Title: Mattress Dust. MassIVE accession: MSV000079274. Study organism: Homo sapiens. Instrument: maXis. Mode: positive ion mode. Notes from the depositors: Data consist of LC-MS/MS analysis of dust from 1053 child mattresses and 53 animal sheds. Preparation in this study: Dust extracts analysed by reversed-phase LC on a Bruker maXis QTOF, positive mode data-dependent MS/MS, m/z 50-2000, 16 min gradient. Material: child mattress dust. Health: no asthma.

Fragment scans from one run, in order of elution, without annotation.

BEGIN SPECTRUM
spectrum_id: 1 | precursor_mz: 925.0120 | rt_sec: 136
#m/z (Th)	INTENSITY
677.9838	24
789.9879	40
922.0104	999
923.0107	359
END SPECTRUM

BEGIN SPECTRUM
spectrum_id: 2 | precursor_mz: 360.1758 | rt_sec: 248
#m/z (Th)	INTENSITY
207.0593	190
234.0678	190
305.1582	253
357.6656	425
360.1749	999
END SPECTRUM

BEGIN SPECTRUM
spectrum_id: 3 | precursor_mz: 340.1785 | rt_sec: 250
#m/z (Th)	INTENSITY
337.6761	410
340.1792	999
END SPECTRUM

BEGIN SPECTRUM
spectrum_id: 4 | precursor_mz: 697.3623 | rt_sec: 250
#m/z (Th)	INTENSITY
697.3613	999
END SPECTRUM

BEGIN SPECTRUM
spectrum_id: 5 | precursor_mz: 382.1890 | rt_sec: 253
#m/z (Th)	INTENSITY
233.0696	70
303.1376	51
305.1578	52
345.1412	75
347.1677	50
349.1864	53
375.1879	52
379.6784	87
380.1922	103
382.1875	999
END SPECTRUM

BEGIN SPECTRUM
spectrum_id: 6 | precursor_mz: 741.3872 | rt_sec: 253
#m/z (Th)	INTENSITY
133.0898	9
741.3878	999
END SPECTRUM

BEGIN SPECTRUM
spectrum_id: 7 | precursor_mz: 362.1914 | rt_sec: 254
#m/z (Th)	INTENSITY
111.0420	161
227.0556	333
233.0725	183
245.0699	223
359.6799	311
362.1906	999
END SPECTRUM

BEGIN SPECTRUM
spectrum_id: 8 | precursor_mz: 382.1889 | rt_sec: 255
#m/z (Th)	INTENSITY
382.1885	999
END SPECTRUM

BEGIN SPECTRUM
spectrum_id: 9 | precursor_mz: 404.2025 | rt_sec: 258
#m/z (Th)	INTENSITY
189.0386	24
233.0684	48
251.0815	33
277.1045	34
347.1682	33
391.1988	23
401.6975	48
404.2014	999
END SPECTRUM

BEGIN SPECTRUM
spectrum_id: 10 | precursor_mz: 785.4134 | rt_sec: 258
#m/z (Th)	INTENSITY
785.4136	999
END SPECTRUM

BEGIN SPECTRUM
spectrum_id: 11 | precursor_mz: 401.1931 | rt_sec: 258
#m/z (Th)	INTENSITY
183.0755	148
189.0438	169
233.0703	272
277.0988	148
303.1407	179
305.1563	254
347.1660	271
379.1838	290
391.1972	238
401.1920	999
END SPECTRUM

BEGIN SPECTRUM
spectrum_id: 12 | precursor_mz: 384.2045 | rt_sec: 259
#m/z (Th)	INTENSITY
233.0692	96
348.9720	70
384.2044	999
END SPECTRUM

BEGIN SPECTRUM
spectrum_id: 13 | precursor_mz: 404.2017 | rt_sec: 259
#m/z (Th)	INTENSITY
383.0128	187
388.2097	105
401.0216	211
404.2018	999
END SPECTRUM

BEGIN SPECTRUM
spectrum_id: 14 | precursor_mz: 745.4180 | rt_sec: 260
#m/z (Th)	INTENSITY
742.3812	59
745.4188	999
END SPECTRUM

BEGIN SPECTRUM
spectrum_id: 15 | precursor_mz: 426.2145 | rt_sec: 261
#m/z (Th)	INTENSITY
189.0407	34
305.1596	31
349.9708	43
375.1912	43
383.0078	35
401.0236	28
423.2030	55
423.7043	44
424.2138	43
426.2136	999
END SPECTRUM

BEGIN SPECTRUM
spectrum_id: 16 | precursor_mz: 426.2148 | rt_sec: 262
#m/z (Th)	INTENSITY
331.1664	33
347.1667	35
349.1863	51
426.2146	999
END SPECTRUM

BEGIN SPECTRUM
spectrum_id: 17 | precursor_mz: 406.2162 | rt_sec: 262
#m/z (Th)	INTENSITY
277.0941	51
403.7089	49
404.2021	89
404.7030	53
406.2171	999
END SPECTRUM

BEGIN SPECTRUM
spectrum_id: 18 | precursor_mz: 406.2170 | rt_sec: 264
#m/z (Th)	INTENSITY
111.0437	90
133.0871	88
404.2064	272
404.7083	122
406.2164	999
END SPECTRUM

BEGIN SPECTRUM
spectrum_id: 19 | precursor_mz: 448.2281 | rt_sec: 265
#m/z (Th)	INTENSITY
233.0700	22
287.0548	38
303.1464	36
305.1607	28
347.1631	27
391.1896	46
435.2288	37
437.2376	48
445.7175	32
448.2267	999
END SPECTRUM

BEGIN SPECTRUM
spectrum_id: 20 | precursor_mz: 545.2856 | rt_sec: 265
#m/z (Th)	INTENSITY
155.0692	56
217.1056	77
261.1243	88
349.1688	44
393.2066	47
437.2343	60
542.2782	170
542.7807	154
543.2738	63
545.2844	999
END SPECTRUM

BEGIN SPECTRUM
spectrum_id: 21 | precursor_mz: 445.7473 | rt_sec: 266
#m/z (Th)	INTENSITY
227.1010	957
233.0687	673
282.1157	726
347.1703	999
375.1972	584
437.2363	646
END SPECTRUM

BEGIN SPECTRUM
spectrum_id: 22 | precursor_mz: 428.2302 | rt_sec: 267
#m/z (Th)	INTENSITY
426.2175	140
426.7153	106
428.2296	999
END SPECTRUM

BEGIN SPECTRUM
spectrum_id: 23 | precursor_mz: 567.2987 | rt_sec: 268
#m/z (Th)	INTENSITY
233.0677	57
305.1559	70
349.1800	38
481.2607	42
542.2724	52
542.7780	76
564.2870	63
564.7935	105
565.2907	58
567.2980	999
END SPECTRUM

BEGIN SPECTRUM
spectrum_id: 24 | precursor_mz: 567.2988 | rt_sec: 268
#m/z (Th)	INTENSITY
133.0873	38
261.1270	38
305.1611	80
349.1865	45
482.2640	55
542.7785	42
564.2888	220
564.7928	225
565.2922	93
567.2979	999
END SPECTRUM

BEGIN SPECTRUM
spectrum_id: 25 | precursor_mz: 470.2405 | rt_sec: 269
#m/z (Th)	INTENSITY
277.0947	27
349.1827	35
375.1995	37
435.2214	35
437.2305	38
467.2250	60
467.7319	51
470.2415	999
END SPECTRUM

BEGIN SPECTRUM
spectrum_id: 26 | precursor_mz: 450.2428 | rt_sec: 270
#m/z (Th)	INTENSITY
133.0843	95
177.1120	44
196.0856	44
425.7266	52
448.2264	137
448.7255	83
450.2431	999
END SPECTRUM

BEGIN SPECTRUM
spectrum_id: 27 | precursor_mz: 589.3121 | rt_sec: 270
#m/z (Th)	INTENSITY
137.0568	32
393.2124	36
564.2933	42
586.2996	122
586.8048	122
587.3082	72
589.3108	999
END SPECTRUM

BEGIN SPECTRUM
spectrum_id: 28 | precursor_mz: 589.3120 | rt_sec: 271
#m/z (Th)	INTENSITY
261.1343	62
305.1595	58
393.2076	39
437.2388	40
481.2637	37
565.2819	29
586.3022	75
586.8001	137
587.3055	97
589.3107	999
END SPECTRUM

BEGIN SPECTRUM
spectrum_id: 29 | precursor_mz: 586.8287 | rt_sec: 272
#m/z (Th)	INTENSITY
133.0890	509
217.1130	371
243.1226	348
261.1328	353
305.1586	999
393.2131	712
437.2339	806
481.2620	824
564.2870	509
565.2914	331
END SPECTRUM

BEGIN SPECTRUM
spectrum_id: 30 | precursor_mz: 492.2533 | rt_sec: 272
#m/z (Th)	INTENSITY
393.2124	46
435.2244	55
489.2455	56
489.7533	76
492.2528	999
END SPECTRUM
